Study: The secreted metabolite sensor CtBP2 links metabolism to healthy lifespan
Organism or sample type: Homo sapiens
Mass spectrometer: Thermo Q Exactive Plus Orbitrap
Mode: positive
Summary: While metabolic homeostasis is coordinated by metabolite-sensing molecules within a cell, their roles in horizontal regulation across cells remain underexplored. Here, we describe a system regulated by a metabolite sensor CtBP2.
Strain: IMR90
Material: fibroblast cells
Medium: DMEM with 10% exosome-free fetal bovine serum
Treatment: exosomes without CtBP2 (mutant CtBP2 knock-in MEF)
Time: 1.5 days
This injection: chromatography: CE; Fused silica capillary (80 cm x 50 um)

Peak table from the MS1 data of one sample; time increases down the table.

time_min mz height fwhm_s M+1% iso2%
8.52 168.049 1.6e4 4 - -
8.52 71.068 1.4e4 2 - -
8.53 320.206 2.3e4 5 - -
8.53 149.002 1.8e4 5 - -
8.53 290.159 1.3e4 5 - -
8.53 318.129 1.3e4 3 - -
8.54 150.969 7.3e4 6 - -
8.54 132.958 3.6e4 5 - -
8.54 262.103 2.3e4 3 - -
8.54 201.112 1.7e4 4 - -
8.55 330.122 9.5e4 4 11 5
8.55 247.128 5.2e4 3 - -
8.55 149.055 5.0e4 3 - -
8.55 132.065 3.9e4 3 - -
8.55 132.102 3.6e4 6 - -
8.55 167.013 2.4e4 3 - -
8.55 84.960 2.3e4 3 - -
8.55 194.117 1.7e4 4 - -
8.55 167.056 1.6e4 5 - -
8.55 181.987 1.5e4 3 - -
8.55 122.096 1.5e4 5 - -
8.55 205.143 1.3e4 3 - -
8.55 115.075 1.2e4 3 - -
8.56 346.128 9.9e4 3 12 -
8.56 361.128 6.2e4 3 11 -
8.56 182.081 5.1e4 2 - -
8.56 295.164 3.5e4 5 20 -
8.56 216.056 3.3e4 3 - -
8.56 290.134 2.8e4 2 - -
8.56 271.564 2.0e4 2 - -
8.56 224.128 1.8e4 4 - -
8.56 429.111 1.2e5 3 - -
8.56 310.139 4.9e4 2 - -
8.56 216.059 1.3e4 3 - -
8.57 61.028 9.7e4 3 - -
8.57 281.112 1.4e4 2 - -
8.57 317.181 1.3e4 2 - -
8.58 390.247 7.1e4 2 - -
8.58 419.149 5.3e4 3 - -
8.58 206.094 5.1e4 2 - -
8.58 409.186 4.7e4 2 - -
8.58 500.695 3.5e4 3 - -
8.58 146.060 3.1e4 4 - -
8.58 151.462 2.3e4 4 - -
8.59 131.034 1.1e5 5 - -
8.59 263.087 1.0e5 5 - -
8.59 296.110 1.0e5 4 - -
8.59 410.140 6.0e4 3 - -
8.59 589.219 5.8e4 2 - -
8.59 103.062 4.2e4 2 - -
8.59 826.117 1.7e4 2 - -
8.60 148.408 5.0e4 4 - -
8.60 147.715 4.9e4 5 - -
8.60 442.166 4.1e4 2 - -
8.60 96.936 2.9e4 4 - -
8.60 883.827 1.6e4 3 - -
8.60 306.891 1.5e4 4 - -
8.61 809.798 1.1e5 3 69 -
8.61 85.028 7.1e4 4 - -
8.61 883.324 6.1e4 3 - -
8.61 148.311 3.4e4 5 - -
8.61 67.564 3.1e4 3 - -
8.61 311.123 1.4e4 3 - -
8.61 73.777 1.2e4 4 - -
8.62 74.023 3.6e4 4 - -
8.62 352.196 3.0e4 3 - -
8.62 643.138 1.5e4 5 - -
8.62 150.076 5.8e4 6 - -
8.62 496.085 3.4e4 2 - -
8.62 336.165 3.3e4 5 - -
8.62 104.071 3.1e4 2 - -
8.62 84.042 1.3e4 6 - -
8.63 148.066 1.2e5 6 - -
8.63 130.047 6.1e4 2 - -
8.63 148.075 6.0e4 3 - -
8.63 87.080 4.9e4 42 - -
8.63 134.081 2.6e4 7 - -
8.63 122.096 2.1e4 3 - -
8.64 148.045 4.0e4 6 - -
8.64 313.106 2.7e4 3 - -
8.64 826.116 1.2e4 3 - -
8.65 294.129 2.8e4 3 - -
8.66 103.054 1.1e5 2 - -
8.66 83.085 1.6e4 4 - -
8.67 114.055 3.0e4 4 - -
8.68 150.969 1.1e5 5 - -
8.68 149.060 7.8e4 5 - -
8.68 132.958 6.2e4 6 - -
8.68 215.059 4.8e4 3 - -
8.68 376.232 4.5e4 4 - -
8.68 737.091 4.4e4 5 - -
8.68 247.985 3.8e4 4 - -
8.68 133.061 3.2e4 4 - -
8.68 84.960 2.7e4 5 - -
8.68 667.086 1.9e4 5 - -
8.68 282.152 1.7e4 2 - -
8.68 165.078 1.6e4 6 - -
8.68 202.180 1.4e4 2 - -
8.69 131.049 9.5e4 5 10 -
8.69 167.092 5.1e4 4 - -
8.69 281.149 5.0e4 4 - -
8.69 164.984 3.3e4 12 - -
8.69 370.175 3.3e4 4 - -
8.69 163.977 1.4e4 5 - -
8.69 106.050 1.4e4 3 - -
8.69 300.180 1.4e4 5 - -
8.69 787.106 1.1e5 5 22 -
8.69 107.049 7.0e4 5 - -
8.69 91.054 3.2e4 2 - -
8.69 74.060 3.1e4 5 - -
8.69 166.316 2.8e4 5 - -
8.69 354.190 2.6e4 5 - -
8.69 77.023 1.9e4 2 - -
8.69 624.033 1.8e4 4 - -
8.69 165.676 1.5e4 3 - -
8.69 295.128 1.5e4 6 - -
8.69 556.362 1.5e4 5 - -
8.69 306.092 1.4e4 4 - -
8.69 166.499 1.4e4 4 - -
8.69 178.963 1.2e4 6 - -
8.70 161.360 6.2e4 3 - -
8.70 171.022 5.8e4 3 - -
8.70 77.038 3.4e4 3 - -
8.70 79.054 2.2e4 2 - -
8.70 159.076 2.0e4 4 - -
8.70 168.102 1.9e4 4 - -
8.70 366.190 1.9e4 5 - -
8.70 165.856 1.7e4 4 - -
8.70 324.180 1.6e4 5 - -
8.70 93.070 1.2e4 3 - -
8.71 166.092 6.2e4 3 - -
8.71 166.111 5.8e4 4 19 -
8.71 430.243 4.9e4 5 23 -
8.71 166.078 4.8e4 4 - -
8.71 77.038 3.7e4 4 - -
8.71 91.054 2.7e4 4 - -
8.71 340.175 2.2e4 4 - -
8.71 380.206 1.6e4 4 - -
8.71 120.076 1.5e4 4 - -
8.71 352.174 1.3e4 5 - -
8.71 336.180 1.2e4 4 - -
8.72 166.111 7.4e4 2 15 -
8.72 136.112 1.5e4 4 - -
8.74 304.113 2.1e4 5 - -
8.74 90.055 1.9e4 12 - -
8.74 667.086 1.8e4 5 - -
8.74 119.019 1.5e4 3 - -
8.75 263.146 2.2e4 7 - -
8.75 297.122 1.3e4 5 - -
8.75 76.039 1.3e4 13 - -
8.75 120.065 1.4e5 7 6 -
8.75 333.176 1.5e4 5 22 -
8.75 239.069 1.4e4 24 - -
8.75 137.029 1.4e4 8 - -
8.76 335.593 3.7e4 4 25 -
8.76 215.127 1.6e4 11 - -
8.77 69.113 2.7e4 8 - -
8.77 320.108 2.1e4 6 - -
8.77 197.128 1.6e4 4 - -
8.77 218.138 1.3e4 7 - -
8.78 659.984 2.4e4 7 - -
8.78 148.064 1.3e4 6 - -
8.79 249.071 4.5e4 6 10 -
8.80 168.979 4.1e4 6 - -
8.80 136.953 1.9e4 6 - -
8.80 122.974 1.6e4 4 - -
8.80 166.986 1.2e4 7 - -
8.81 274.201 8.9e4 5 14 -
8.81 73.065 5.5e4 413 5 -
8.81 391.283 2.2e4 14 30 -
8.82 416.227 2.3e4 4 25 -
8.82 157.086 1.3e4 9 - -
8.82 113.060 1.2e4 22 - -
8.83 249.155 1.4e5 7 10 2
8.85 182.081 1.3e5 2 - -
8.85 111.011 1.2e4 11 - -
8.86 375.150 1.4e4 5 21 -
8.87 352.243 1.0e5 2 16 -
8.87 165.054 4.1e4 2 - -
8.87 140.068 2.9e4 5 - -
8.87 257.147 2.3e4 3 - -
8.88 198.148 1.3e4 4 20 -
8.88 156.042 1.2e4 6 - -
8.88 147.044 2.4e4 2 - -
8.88 304.150 1.5e4 4 - -
8.88 419.384 1.3e4 5 - -
8.88 95.049 1.2e4 2 - -
8.89 91.054 3.0e4 2 - -
8.89 337.603 2.3e4 4 - -
8.90 187.753 3.8e4 5 - -
8.90 361.182 2.7e4 4 - -
8.91 95.049 5.4e4 2 6 -
8.91 107.049 4.4e4 3 10 -
8.91 176.662 4.2e4 5 - -
8.92 119.049 1.3e5 3 8 -
8.92 147.044 1.0e5 3 11 -
8.92 91.054 7.6e4 3 7 -
8.92 302.305 4.5e4 18 24 -
8.92 176.661 3.8e4 2 - -
8.92 121.065 3.1e4 4 - -
